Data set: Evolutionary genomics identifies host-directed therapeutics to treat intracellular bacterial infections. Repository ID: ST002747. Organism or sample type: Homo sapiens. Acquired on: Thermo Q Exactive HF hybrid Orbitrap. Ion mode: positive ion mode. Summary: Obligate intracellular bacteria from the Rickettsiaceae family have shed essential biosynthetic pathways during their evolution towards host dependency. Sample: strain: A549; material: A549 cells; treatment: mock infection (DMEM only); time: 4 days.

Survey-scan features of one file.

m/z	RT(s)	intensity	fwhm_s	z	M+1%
992.9015	652	8.4e6	5	1	68
887.7465	652	5.9e6	5	1	67
1048.9272	652	2.8e6	7	-	-
1024.9201	652	2.2e6	10	-	-
949.8342	652	1.9e6	5	-	-
609.5243	652	1.8e6	4	1	35
227.1975	652	1.6e6	6	-	-
964.8716	652	1.5e6	3	1	72
1018.9183	652	1.7e6	6	1	89
939.7758	652	1.7e6	4	1	72
770.6814	652	1.6e6	3	1	56
919.7717	652	1.1e6	8	-	-
589.5555	652	1.0e6	5	1	52
923.8219	652	2.3e6	6	1	47
1054.8782	652	2.2e6	8	-	-
538.5267	652	2.1e6	4	-	-
794.7592	652	1.6e6	7	1	50
891.7763	652	1.3e6	3	-	-
666.6869	652	1.1e6	16	-	-
227.2043	652	9.9e5	7	-	-
930.7381	652	9.4e5	3	-	-
856.7793	653	7.0e6	6	-	-
960.8366	653	3.1e6	6	-	-
1062.9410	653	2.3e6	6	1	96
983.8022	653	1.8e6	6	1	58
1025.9276	653	1.5e6	4	-	-
865.7602	653	1.3e6	5	1	73
1049.9294	653	2.0e6	6	1	68
1055.8819	654	1.7e6	6	-	-
313.1434	654	8.8e5	10	-	-
987.8525	654	8.6e5	6	-	-
857.7805	654	4.8e6	6	-	-
625.5182	654	1.2e6	4	-	-
950.8347	654	1.1e6	3	-	-
982.8630	655	1.6e6	4	-	-
894.8500	655	4.8e6	5	1	54
327.0082	655	1.3e6	22	-	-
851.2335	655	1.1e6	3	-	-
907.8487	655	5.5e6	6	1	74
898.7347	655	1.4e6	9	-	-
341.2434	655	1.4e6	5	-	-
942.8861	655	1.2e6	4	-	-
910.8678	655	1.2e6	2	-	-
871.7167	655	1.2e6	3	-	-
1088.9559	655	9.3e5	5	-	-
855.7409	656	9.0e6	8	-	-
304.1755	656	9.3e5	16	-	-
242.1207	656	1.2e6	18	-	-
880.8143	657	9.9e6	7	1	22
551.5033	657	7.3e6	6	1	42
893.8261	657	3.8e6	6	-	-
923.8742	657	3.3e6	5	-	-
228.1050	657	1.8e6	9	-	-
896.8523	657	1.2e6	5	-	-
236.7161	657	1.2e6	6	-	-
854.7973	657	4.4e6	6	-	-
856.7431	657	3.3e6	8	-	-
820.7757	657	3.1e6	10	-	-
606.5519	657	1.2e6	4	-	-
301.7965	658	7.0e6	6	-	-
878.2765	658	4.0e6	6	1	53
989.9205	658	2.9e6	10	-	-
875.3083	658	1.9e6	7	-	-
948.8378	658	1.5e6	12	-	-
902.8994	658	5.1e6	9	-	-
902.3133	658	2.4e6	6	-	-
878.9077	658	2.0e6	3	-	-
225.6999	658	7.8e6	9	2	23
225.9507	658	4.8e6	9	-	-
877.2665	658	2.6e6	8	-	-
897.7317	658	2.6e6	9	-	-
605.5485	658	2.5e6	9	-	-
904.3063	658	1.7e6	5	-	-
576.5072	659	1.3e6	14	-	-
681.4835	659	1.2e6	11	-	-
236.7220	659	1.1e6	6	-	-
225.7071	659	6.2e6	8	2	24
225.9579	659	4.0e6	8	-	-
876.3122	659	3.6e6	6	1	69
896.8102	659	3.0e6	10	-	-
300.1445	659	2.4e6	9	-	-
537.5354	659	1.9e6	6	-	-
301.7866	660	3.7e6	3	-	-
1334.3282	660	2.0e6	4	-	-
821.7799	660	1.7e6	9	-	-
1319.2357	660	7.5e6	5	1	97
1326.2762	660	6.4e6	5	1	86
1293.2172	660	3.6e6	5	-	-
575.5033	660	2.9e6	17	-	-
903.3043	660	2.7e6	6	-	-
901.2621	660	1.5e6	5	-	-
1300.2615	660	1.4e6	3	-	-
629.5505	660	1.4e6	6	-	-
969.9060	660	9.1e5	5	-	-
903.3327	661	2.8e6	8	-	-
846.7928	661	2.6e6	9	1	53
1295.2260	661	1.8e6	3	-	-
304.1753	661	1.4e6	3	-	-
1333.3230	661	1.3e6	4	-	-
668.6348	661	3.8e6	5	1	49
905.3636	661	1.1e6	4	-	-
923.7479	661	2.4e6	8	-	-
1346.2518	661	1.8e6	3	-	-
611.5409	661	1.1e6	3	-	-
631.5661	661	9.2e5	9	-	-
960.8393	662	5.5e6	5	1	74
967.8515	662	4.5e6	10	-	-
1294.2213	662	3.1e6	4	-	-
981.9060	662	1.7e6	3	-	-
694.6493	662	1.5e6	5	-	-
548.5042	662	2.8e6	7	1	27
1015.9358	662	1.3e6	9	-	-
822.7142	663	8.9e5	3	-	-
1013.8735	663	8.7e5	9	-	-
966.8475	663	6.0e6	8	-	-
838.7849	663	3.9e6	6	1	56
968.9011	663	1.6e6	5	-	-
349.2052	663	9.6e5	6	-	-
922.8240	664	4.1e6	7	1	64
232.4547	664	1.7e6	11	-	-
232.2111	664	1.7e6	11	-	-
949.7614	664	1.3e6	9	1	65
933.7881	664	8.6e6	10	1	44
992.8619	664	2.8e6	9	-	-
949.8432	664	1.1e6	7	-	-
1030.8788	665	6.5e6	10	-	-
897.8109	665	1.6e6	10	-	-
866.8530	665	1.6e6	5	1	67
232.4618	665	1.3e6	9	-	-
601.5191	665	9.1e5	13	-	-
765.7325	665	8.2e5	5	-	-
872.8068	665	3.1e6	9	1	57
1056.8942	665	2.6e6	12	1	78
986.8544	665	2.5e6	9	1	87
550.4915	665	1.3e6	17	-	-
929.9447	665	1.0e6	7	-	-
787.7144	665	9.5e5	4	-	-
509.4930	666	3.2e6	5	1	42
232.2038	666	2.5e6	10	-	-
993.8661	666	2.3e6	9	-	-
852.8376	666	1.5e6	6	1	57
523.4725	666	1.1e6	6	-	-
1021.9362	666	8.6e5	3	-	-
1031.8829	666	5.5e6	10	-	-
892.8697	667	8.2e6	9	1	59
878.8539	667	8.2e6	8	1	75
813.7306	667	3.9e6	8	1	56
791.7492	667	3.4e6	7	1	67
919.8888	667	8.0e6	9	1	39
562.5278	667	3.6e6	8	-	-
818.7672	667	2.9e6	7	-	-
869.7573	667	1.1e6	7	-	-
535.5086	668	1.1e7	9	1	39
1038.9420	668	7.2e6	11	1	77
898.8227	668	2.9e6	14	1	59
590.5591	668	1.7e6	9	-	-
1018.8779	668	1.5e6	14	-	-
1011.9134	668	1.4e6	14	-	-
238.7076	668	1.3e6	10	2	29
238.7152	668	8.6e5	8	-	-
537.5236	668	8.3e6	7	1	43
1024.9266	668	6.9e6	11	1	81
549.4877	668	2.9e6	17	-	-
880.8608	668	2.1e6	7	-	-
238.9586	668	8.9e5	9	-	-
817.7640	669	4.9e6	8	-	-
976.9166	669	2.0e6	7	-	-
1082.9099	669	1.2e6	7	1	84
959.8039	669	5.9e6	10	1	50
944.9015	669	5.2e6	10	-	-
589.5555	669	4.4e6	8	-	-
1019.8815	669	1.1e6	7	-	-
561.5244	670	8.5e6	9	-	-
839.7468	670	7.3e6	8	1	56
930.8851	670	5.1e6	8	1	86
843.7808	670	2.1e6	7	1	71
224.1758	670	9.2e5	49	-	-
895.7729	670	2.4e6	9	1	56
867.7690	670	9.3e5	9	-	-
975.7767	670	8.7e5	10	-	-
945.9063	670	4.5e6	8	1	18
901.8363	671	7.9e5	9	-	-
925.8414	671	1.5e6	13	-	-
921.7884	672	2.6e6	7	-	-
866.7652	672	2.5e6	10	-	-
1064.9575	672	4.1e6	8	1	73
1050.9428	672	3.9e6	8	1	75
1010.9097	672	2.0e6	15	-	-
1037.9297	672	9.0e5	8	-	-
985.8197	673	3.6e6	7	1	72
587.5401	673	1.3e6	12	-	-
922.7877	673	1.1e6	7	-	-
865.7615	674	3.9e6	9	-	-
1090.9729	674	1.6e6	8	1	90
1011.8359	674	1.6e6	7	1	57
772.6962	674	1.4e6	5	1	69
908.7723	674	1.1e6	3	-	-
934.7862	674	2.6e6	4	-	-
987.8245	674	8.1e5	5	-	-
1076.9572	674	1.6e6	8	1	76
